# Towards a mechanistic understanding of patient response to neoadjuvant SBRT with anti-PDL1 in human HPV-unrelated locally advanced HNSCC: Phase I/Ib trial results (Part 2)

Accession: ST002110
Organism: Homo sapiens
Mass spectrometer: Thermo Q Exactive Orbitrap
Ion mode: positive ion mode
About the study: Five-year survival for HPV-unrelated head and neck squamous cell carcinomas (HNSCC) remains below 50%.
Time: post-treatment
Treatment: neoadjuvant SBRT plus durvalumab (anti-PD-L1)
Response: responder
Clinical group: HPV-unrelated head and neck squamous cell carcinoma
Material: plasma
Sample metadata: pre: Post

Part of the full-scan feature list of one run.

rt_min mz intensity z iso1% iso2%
3.81 108.961 1.2e5 - - -
3.81 201.975 4.1e5 - - -
3.81 166.991 3.9e5 - - -
3.81 133.993 3.9e5 - - -
3.81 182.962 3.4e5 - - -
3.81 178.949 3.4e5 - - -
3.81 149.953 3.3e5 - - -
3.81 142.984 3.2e5 - - -
3.81 193.977 2.8e5 - - -
3.81 400.763 2.7e5 - - -
3.81 151.950 2.4e5 - - -
3.81 103.011 2.4e5 - - -
3.81 288.640 2.3e5 - - -
3.81 310.162 2.2e5 - - -
3.81 418.747 2.1e5 2 78 -
3.81 432.763 2.0e5 - - -
3.81 186.943 2.0e5 - - -
3.81 125.964 1.9e5 - - -
3.81 92.503 1.9e5 - - -
3.81 104.955 1.9e5 - - -
3.81 121.958 1.8e5 - - -
3.81 131.023 1.8e5 - - -
3.81 380.255 1.8e5 - - -
3.81 153.948 1.7e5 - - -
3.81 326.880 1.6e5 - - -
3.81 142.967 1.6e5 - - -
3.81 129.524 1.6e5 - - -
3.81 114.516 1.3e5 - - -
3.81 150.988 1.3e5 - - -
3.81 81.996 1.3e5 - - -
3.81 378.242 1.2e5 - - -
3.81 239.117 1.2e5 - - -
3.81 117.015 1.1e5 - - -
3.81 331.007 1.1e5 - - -
3.82 196.993 2.2e5 - - -
3.82 420.763 2.2e5 2 59 -
3.82 407.755 1.7e5 - - -
3.82 225.986 1.4e5 - - -
3.82 123.955 1.1e5 - - -
3.82 192.022 3.6e5 - - -
3.83 120.025 3.6e5 - - -
3.83 132.032 2.8e5 - - -
3.83 96.515 2.0e5 - - -
3.83 173.030 1.6e5 - - -
3.83 133.930 1.5e5 - - -
3.83 137.037 1.3e5 - - -
3.83 102.066 1.1e5 - - -
3.83 70.991 1.1e5 - - -
3.83 187.007 1.1e5 - - -
3.83 183.948 9.9e4 - - -
3.83 70.492 2.7e5 - - -
3.83 112.516 2.4e5 - - -
3.83 100.956 2.3e5 - - -
3.83 95.060 1.5e5 - - -
3.83 369.351 1.1e5 - - -
3.83 202.010 1.1e5 - - -
3.83 234.956 1.1e5 - - -
3.84 101.509 1.5e5 - - -
3.84 153.138 8.8e4 - - -
3.85 124.087 4.1e5 - - -
3.85 69.993 3.2e5 - - -
3.85 173.956 2.5e5 - - -
3.85 230.005 8.9e4 - - -
3.85 134.032 8.0e4 - - -
3.86 133.063 9.4e4 - - -
3.86 92.037 1.0e5 - - -
3.86 92.006 7.1e4 - - -
3.87 343.852 8.7e4 - - -
3.87 142.967 7.2e4 - - -
3.87 134.928 9.5e4 - - -
3.88 158.992 4.0e5 - - -
3.88 349.008 1.1e5 - - -
3.89 131.023 8.6e4 - - -
3.89 99.531 7.8e4 - - -
3.89 79.498 2.5e5 - - -
3.89 133.033 2.4e5 - - -
3.89 85.067 7.6e4 - - -
3.90 243.038 6.2e4 - - -
3.90 228.013 6.0e4 - - -
3.90 72.937 2.0e5 - - -
3.90 286.906 1.1e5 - - -
3.91 280.915 3.6e5 - - -
3.91 202.973 2.7e5 - - -
3.91 203.971 2.4e5 - - -
3.91 325.937 2.4e5 - - -
3.91 145.035 1.8e5 - - -
3.91 254.915 1.6e5 - - -
3.91 194.096 1.5e5 - - -
3.91 244.000 9.7e4 - - -
3.91 118.016 9.1e4 - - -
3.91 197.980 6.6e4 - - -
3.91 92.006 6.5e4 - - -
3.91 281.913 5.9e4 - - -
3.91 220.040 1.1e5 - - -
3.91 103.050 9.2e4 - - -
3.92 147.984 1.3e5 - - -
3.92 114.518 1.3e5 - - -
3.92 109.989 9.5e4 - - -
3.92 244.997 8.1e4 - - -
3.92 241.883 3.1e5 - - -
